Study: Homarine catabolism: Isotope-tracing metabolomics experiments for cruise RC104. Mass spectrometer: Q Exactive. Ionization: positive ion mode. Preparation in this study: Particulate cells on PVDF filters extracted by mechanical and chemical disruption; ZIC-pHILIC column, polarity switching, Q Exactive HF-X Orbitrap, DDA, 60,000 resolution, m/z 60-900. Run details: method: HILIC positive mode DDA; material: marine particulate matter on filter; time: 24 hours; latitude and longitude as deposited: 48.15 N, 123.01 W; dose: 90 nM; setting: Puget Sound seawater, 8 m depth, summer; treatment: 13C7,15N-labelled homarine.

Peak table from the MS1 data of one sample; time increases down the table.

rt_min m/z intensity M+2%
6.63 258.279 7.0e3 -
6.66 83.066 1.1e4 -
6.66 157.170 9.1e3 -
6.66 115.087 6.5e3 -
6.66 181.163 5.9e3 -
6.68 187.111 1.2e4 -
6.68 213.101 1.1e4 -
6.68 213.094 1.0e4 -
6.68 306.181 9.2e3 -
6.68 173.103 6.0e3 -
6.71 225.937 2.6e4 -
6.71 167.083 1.6e4 -
6.71 352.047 1.2e4 -
6.71 172.100 7.8e3 -
6.71 171.097 6.9e3 -
6.71 217.107 5.7e3 -
6.73 181.986 1.5e4 -
6.73 156.933 1.2e4 -
6.73 173.130 7.0e3 -
6.73 179.064 6.7e3 -
6.73 127.098 6.7e3 -
6.73 128.082 6.1e3 -
6.73 262.144 6.1e3 -
6.75 164.035 2.2e4 -
6.75 180.952 1.9e4 -
6.75 103.055 1.3e4 -
6.75 158.096 6.7e3 -
6.75 213.147 6.5e3 -
6.75 240.232 6.5e3 -
6.78 144.066 1.6e4 -
6.78 210.050 8.9e3 -
6.78 180.065 8.8e3 -
6.78 170.093 8.3e3 -
6.78 274.903 6.8e3 -
6.78 237.196 6.2e3 -
6.80 258.929 1.5e4 -
6.80 195.123 1.1e4 -
6.80 241.911 8.9e3 -
6.80 249.013 8.8e3 -
6.80 282.005 6.4e3 -
6.83 162.076 4.1e4 -
6.83 128.131 3.0e4 -
6.83 150.107 9.9e3 -
6.83 121.078 9.4e3 -
6.83 246.145 7.1e3 -
6.83 123.085 6.7e3 -
6.85 142.086 1.0e4 -
6.85 173.130 8.7e3 -
6.85 143.081 6.6e3 -
6.87 127.125 8.6e3 -
6.87 274.140 6.2e3 -
6.87 84.045 6.2e3 -
6.90 167.083 1.0e4 -
6.90 128.071 6.7e3 -
6.90 227.139 6.0e3 -
6.92 210.134 1.8e4 -
6.92 208.083 1.3e4 -
6.92 183.101 8.2e3 -
6.94 155.081 4.9e4 -
6.94 165.076 1.4e4 -
6.94 142.050 6.3e3 -
6.97 111.039 7.7e3 -
6.99 159.028 4.3e4 -
6.99 140.050 2.1e4 -
6.99 230.059 1.6e4 -
6.99 140.043 9.5e3 -
6.99 155.118 6.3e3 -
7.02 138.043 4.2e4 -
7.02 141.047 8.8e3 -
7.02 175.002 8.3e3 -
7.02 195.122 7.5e3 -
7.02 190.102 6.9e3 -
7.02 174.185 6.1e3 -
7.04 128.143 6.3e3 -
7.04 109.102 6.1e3 -
7.07 316.188 6.0e3 -
7.09 188.128 6.5e3 -
7.12 150.077 2.3e4 -
7.12 132.056 7.1e3 -
7.12 278.211 6.3e3 -
7.12 198.124 6.2e3 -
7.12 100.086 6.0e3 -
7.14 228.098 3.4e4 -
7.14 88.096 2.7e4 -
7.14 126.103 8.5e3 -
7.14 170.129 7.5e3 -
7.14 165.067 6.1e3 -
7.16 162.112 1.9e4 -
7.16 109.084 6.1e3 -
7.18 208.064 6.6e3 -
7.18 296.045 6.5e3 -
7.21 196.064 2.3e4 -
7.23 109.076 4.0e4 -
7.23 215.089 1.2e4 -
7.23 126.091 6.2e3 -
7.25 195.122 1.2e4 -
7.25 250.080 8.5e3 -
7.25 124.041 6.8e3 -
7.25 88.089 5.9e3 -
7.28 216.044 1.5e4 -
7.28 88.113 1.3e4 -
7.28 163.075 5.9e3 -
7.30 129.102 9.4e3 -
7.30 289.176 6.1e3 -
7.32 180.109 1.0e4 -
7.32 169.153 9.1e3 -
7.32 251.103 8.3e3 -
7.32 258.156 6.1e3 -
7.35 229.122 1.9e4 -
7.35 141.051 1.4e4 -
7.35 206.046 9.7e3 -
7.35 227.103 7.7e3 -
7.35 128.107 5.9e3 -
7.35 304.284 5.8e3 -
7.37 201.052 1.2e4 -
7.37 226.107 8.9e3 -
7.37 124.041 7.0e3 -
7.39 104.107 1.4e4 -
7.39 244.989 1.3e4 -
7.39 286.141 1.0e4 -
7.39 151.144 9.3e3 -
7.39 166.980 8.2e3 -
7.39 195.122 7.5e3 -
7.39 270.121 6.4e3 -
7.42 283.129 2.4e4 -
7.42 148.097 1.1e4 -
7.42 150.027 7.0e3 -
7.42 77.073 7.0e3 -
7.42 237.196 6.6e3 -
7.42 188.958 6.2e3 -
7.42 245.095 6.1e3 -
7.42 159.030 5.9e3 -
7.44 98.985 1.6e4 -
7.44 124.041 8.9e3 -
7.44 223.036 7.7e3 -
7.44 89.060 6.9e3 -
7.44 252.025 6.1e3 -
7.44 114.066 6.1e3 -
7.47 287.148 1.3e4 -
7.47 134.033 1.2e4 -
7.47 232.039 7.7e3 -
7.47 150.113 6.6e3 -
7.49 113.048 1.9e4 -
7.49 116.058 1.2e4 -
7.49 111.039 9.3e3 -
7.49 115.061 8.4e3 -
7.49 84.081 6.2e3 -
7.54 176.086 1.8e4 -
7.54 129.139 6.6e3 -
7.54 174.185 6.5e3 -
7.56 113.048 1.5e4 -
7.56 158.101 1.1e4 -
7.56 112.100 7.2e3 -
7.56 176.066 7.2e3 -
7.56 131.162 6.6e3 -
7.58 75.056 1.7e4 -
7.58 60.058 1.1e4 -
7.58 162.907 9.8e3 -
7.58 193.155 9.5e3 -
7.58 195.123 9.4e3 -
7.58 80.948 8.1e3 -
7.58 245.150 7.8e3 -
7.60 201.207 9.1e3 -
7.60 100.086 7.6e3 -
7.60 121.089 6.0e3 -
7.62 162.112 3.7e4 -
7.62 168.066 1.4e4 -
7.62 133.099 1.3e4 -
7.62 190.050 9.3e3 -
7.62 184.133 8.4e3 -
7.62 90.111 6.9e3 -
7.62 224.071 6.7e3 -
7.62 284.867 6.5e3 -
7.62 168.123 6.5e3 -
7.62 158.118 6.4e3 -
7.64 95.050 1.4e4 -
7.64 197.128 8.7e3 -
7.64 222.112 8.0e3 -
7.64 157.028 8.0e3 -
7.67 84.058 3.7e4 -
7.67 250.892 1.5e4 -
7.67 244.118 1.1e4 -
7.67 65.027 8.0e3 -
7.67 259.169 7.6e3 -
7.67 165.068 7.4e3 -
7.69 188.027 1.2e4 -
7.69 89.071 1.2e4 -
7.69 143.040 1.2e4 -
7.69 184.889 1.1e4 -
7.69 147.984 1.1e4 -
7.69 172.152 7.5e3 -
7.71 189.123 3.0e4 -
7.71 192.123 2.8e4 -
7.71 158.986 1.7e4 -
7.71 143.154 1.3e4 -
7.71 117.066 1.2e4 -
7.71 96.958 1.1e4 -
7.71 166.064 1.1e4 -
7.71 239.142 1.0e4 -
7.71 289.176 9.5e3 -
